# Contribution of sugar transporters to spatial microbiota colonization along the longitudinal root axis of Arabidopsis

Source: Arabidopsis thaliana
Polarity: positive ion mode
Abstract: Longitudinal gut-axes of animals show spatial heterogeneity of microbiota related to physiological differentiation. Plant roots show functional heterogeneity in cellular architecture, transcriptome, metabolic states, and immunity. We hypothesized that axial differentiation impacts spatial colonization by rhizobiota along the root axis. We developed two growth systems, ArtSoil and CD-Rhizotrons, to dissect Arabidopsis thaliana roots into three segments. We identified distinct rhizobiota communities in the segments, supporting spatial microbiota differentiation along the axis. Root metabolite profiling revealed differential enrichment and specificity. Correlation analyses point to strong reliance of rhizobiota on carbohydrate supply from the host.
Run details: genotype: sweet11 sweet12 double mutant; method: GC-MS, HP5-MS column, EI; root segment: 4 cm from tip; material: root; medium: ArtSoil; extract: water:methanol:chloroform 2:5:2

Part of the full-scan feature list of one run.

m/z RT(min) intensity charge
189.0 17.29 2.2e3 -
132.0 17.29 2.1e3 -
225.0 17.29 1.8e3 -
396.9 17.29 1.5e3 1
262.9 17.29 1.5e3 -
265.0 17.29 1.4e4 -
191.0 17.29 1.0e4 -
489.1 17.29 1.0e4 1
399.0 17.29 9.9e3 -
279.0 17.29 8.9e3 -
131.0 17.29 8.5e3 -
417.1 17.29 8.3e3 1
535.0 17.29 8.3e3 1
475.0 17.29 8.1e3 1
505.1 17.29 7.3e3 1
145.0 17.29 6.8e3 -
459.0 17.29 6.6e3 1
413.1 17.29 6.3e3 1
192.9 17.29 4.8e3 -
384.9 17.29 4.7e3 1
117.0 17.29 4.4e3 -
491.1 17.29 3.7e3 1
473.0 17.29 3.7e3 1
340.0 17.29 3.5e3 -
323.0 17.29 3.5e3 1
577.2 17.29 3.4e3 1
537.0 17.29 3.1e3 1
87.0 17.29 2.9e3 -
519.0 17.29 2.3e3 1
285.0 17.29 2.3e3 -
386.9 17.29 2.2e3 1
177.0 17.29 2.0e3 -
163.0 17.29 1.9e3 -
579.1 17.29 1.6e3 1
193.9 17.29 1.6e3 -
549.0 17.29 1.6e3 -
593.0 17.29 1.6e3 -
344.9 17.29 1.6e3 -
178.9 17.29 1.6e3 1
487.0 17.29 1.5e3 -
252.0 17.29 1.5e3 -
477.0 17.30 2.5e3 1
533.0 17.30 2.0e3 -
563.1 17.30 2.0e3 -
310.9 17.30 1.9e3 -
70.0 17.33 2.9e3 -
123.0 17.33 1.7e3 -
284.2 17.33 6.6e3 1
152.1 17.33 2.5e3 -
218.1 17.38 1.0e4 1
117.0 17.39 8.6e3 1
161.0 17.39 2.3e3 -
100.9 17.39 1.6e3 -
116.0 17.39 3.9e3 -
98.0 17.58 2.0e3 -
165.1 17.61 3.1e3 -
291.1 17.61 1.5e3 -
290.1 17.62 4.2e3 -
85.0 17.62 2.3e3 -
205.0 17.63 1.8e3 -
319.1 17.63 1.7e3 -
131.0 17.66 8.4e3 -
221.1 17.69 1.2e4 1
295.1 17.69 5.9e3 1
283.0 17.69 1.5e3 -
369.1 17.70 3.7e3 1
114.0 17.75 2.3e3 -
204.1 17.80 3.9e3 -
218.1 17.82 2.5e3 -
459.2 17.82 1.6e3 1
315.1 17.83 1.3e4 1
217.1 17.83 8.6e3 -
129.0 17.83 3.3e3 -
357.0 17.83 2.6e3 -
299.0 17.83 8.8e3 1
388.1 17.83 1.9e3 -
387.1 17.84 3.9e3 -
247.1 17.84 2.0e3 1
357.1 17.91 9.3e3 1
160.1 17.91 9.0e3 -
129.0 17.91 7.5e3 -
131.0 17.91 6.8e3 -
103.0 17.91 4.1e3 -
161.0 17.91 4.0e3 -
117.0 17.91 3.5e3 -
101.0 17.91 3.2e3 -
205.0 17.91 2.2e3 -
89.0 17.91 2.2e3 -
105.0 17.91 2.1e3 -
472.1 17.91 1.7e3 -
247.1 17.92 1.1e4 1
217.1 17.92 1.0e4 1
315.1 17.92 1.0e4 1
133.0 17.92 6.1e3 -
191.0 17.92 5.9e3 -
157.0 17.92 5.3e3 -
331.1 17.92 3.9e3 -
204.1 17.92 3.8e3 -
471.2 17.92 3.3e3 -
116.0 17.92 3.0e3 -
211.0 17.92 2.6e3 1
130.0 17.92 2.4e3 -
230.0 17.92 2.1e3 -
231.1 17.92 2.1e3 -
189.0 17.92 2.0e3 -
186.0 17.92 1.9e3 -
143.0 17.92 1.8e3 -
332.1 17.92 1.6e3 -
225.0 17.92 1.6e3 -
314.0 17.92 3.7e3 -
285.2 18.01 3.0e3 1
61.0 18.01 1.5e3 -
340.2 18.02 1.5e3 -
315.0 18.05 2.4e3 -
387.1 18.05 5.5e3 1
357.1 18.05 2.6e3 1
247.1 18.05 1.9e3 -
299.0 18.05 6.3e3 1
204.0 18.05 1.6e3 -
129.0 18.11 4.7e3 -
70.0 18.11 1.7e3 -
217.1 18.18 6.2e3 -
204.0 18.18 4.2e3 -
292.1 18.18 1.9e3 -
219.0 18.18 1.6e3 -
239.1 18.21 3.0e3 1
269.9 18.23 1.6e3 -
353.0 18.24 3.6e3 -
163.0 18.24 2.1e3 -
399.0 18.24 1.2e4 1
133.0 18.24 1.0e4 -
339.0 18.24 1.0e4 1
131.0 18.24 1.0e4 -
489.1 18.24 9.4e3 1
145.0 18.24 8.4e3 -
459.0 18.24 6.7e3 1
193.0 18.24 6.1e3 1
413.0 18.24 5.7e3 -
384.9 18.24 4.6e3 1
206.1 18.24 4.6e3 -
87.0 18.24 3.8e3 -
251.0 18.24 3.6e3 -
477.0 18.24 3.3e3 1
323.0 18.24 3.3e3 -
473.0 18.24 2.9e3 1
285.0 18.24 2.9e3 1
414.1 18.24 2.8e3 -
219.1 18.24 2.8e3 -
189.0 18.24 2.4e3 -
235.0 18.24 2.2e3 -
134.0 18.24 2.2e3 -
537.0 18.24 2.1e3 1
488.0 18.24 2.1e3 -
132.0 18.24 1.9e3 -
161.0 18.24 1.6e3 -
564.1 18.24 1.5e3 -
191.0 18.24 1.4e4 -
205.0 18.24 1.3e4 -
279.1 18.24 1.2e4 -
475.0 18.24 1.0e4 1
461.0 18.24 9.2e3 1
403.0 18.24 7.6e3 1
117.0 18.24 5.6e3 -
535.0 18.24 5.4e3 1
249.0 18.24 4.8e3 -
266.0 18.24 4.7e3 -
192.0 18.24 3.9e3 -
487.1 18.24 3.4e3 -
533.0 18.24 2.7e3 1
382.9 18.24 2.6e3 1
563.1 18.24 2.4e3 -
177.0 18.24 2.1e3 -
595.0 18.24 1.9e3 1
577.2 18.24 1.8e3 -
549.1 18.24 1.7e3 -
397.0 18.24 1.7e3 -
519.0 18.24 1.6e3 -
443.0 18.24 1.6e3 -
249.9 18.24 1.6e3 -
135.0 18.24 1.5e3 -
310.9 18.24 1.5e3 -
103.0 18.25 4.5e3 -
319.1 18.25 2.5e3 -
387.0 18.25 2.2e3 1
263.0 18.25 1.8e3 -
96.9 18.25 1.8e3 -
217.1 18.25 8.3e3 1
331.1 18.25 5.1e3 -
307.1 18.25 2.8e3 1
259.1 18.25 2.2e3 -
262.1 18.25 2.1e3 -
332.1 18.25 1.9e3 -
305.1 18.25 1.8e3 -
204.1 18.25 3.2e3 -
421.2 18.25 2.0e3 -
66.1 18.29 2.2e3 -
145.0 18.36 2.1e3 -
117.0 18.37 4.7e3 -
129.0 18.37 2.4e3 -
369.3 18.37 4.5e3 1
